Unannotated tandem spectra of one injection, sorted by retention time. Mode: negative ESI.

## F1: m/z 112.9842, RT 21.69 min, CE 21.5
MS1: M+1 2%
Peak m/z: 68.994; 112.984
Abund: 100; 10

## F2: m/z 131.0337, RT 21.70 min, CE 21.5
Peak m/z: 52.021; 85.064; 87.044; 98.074; 99.924; 113.925; 131.033
Abund: 5; 8; 20; 6; 45; 100; 12

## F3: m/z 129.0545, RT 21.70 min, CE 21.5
Peak m/z: 54.069; 75.987; 81.913; 85.028; 97.930; 118.975
Abund: 52; 66; 58; 100; 71; 55

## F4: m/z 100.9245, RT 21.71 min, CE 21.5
Peak m/z: 99.924; 100.898; 100.903; 100.925; 100.932; 100.965
Abund: 33; 1; 1; 34; 100; 1

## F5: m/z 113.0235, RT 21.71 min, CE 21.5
Peak m/z: 68.994
Abund: 100

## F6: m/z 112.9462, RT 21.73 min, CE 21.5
Peak m/z: 68.994
Abund: 100

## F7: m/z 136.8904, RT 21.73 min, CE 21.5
Peak m/z: 93.033; 93.044; 136.891
Abund: 16; 7; 100

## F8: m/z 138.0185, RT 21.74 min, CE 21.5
Peak m/z: 57.072; 70.010; 70.014; 106.104; 108.020; 138.018
Abund: 4; 28; 5; 3; 6; 100

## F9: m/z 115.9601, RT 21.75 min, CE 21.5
Peak m/z: 71.101; 99.924; 115.958
Abund: 6; 100; 5

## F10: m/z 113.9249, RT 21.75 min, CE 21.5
Peak m/z: 59.049; 68.994; 69.998; 97.930; 113.925
Abund: 2; 51; 50; 12; 100

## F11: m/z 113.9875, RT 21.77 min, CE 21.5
Peak m/z: 59.048; 68.994; 69.998; 97.930; 113.987
Abund: 4; 100; 82; 21; 19

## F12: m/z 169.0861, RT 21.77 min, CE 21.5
Peak m/z: 71.049; 86.026; 87.930; 125.096; 169.086
Abund: 9; 7; 7; 100; 34

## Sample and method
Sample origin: Solanum lycopersicum
Instrument: Thermo Q Exactive Plus Orbitrap
Sample: extract: isopropanol/chloroform/methanol lipid extraction; material: roots; treatment: hypoxia (48 h waterlogging); method: C30 reversed phase, negative mode; strain: Moneymaker
Project: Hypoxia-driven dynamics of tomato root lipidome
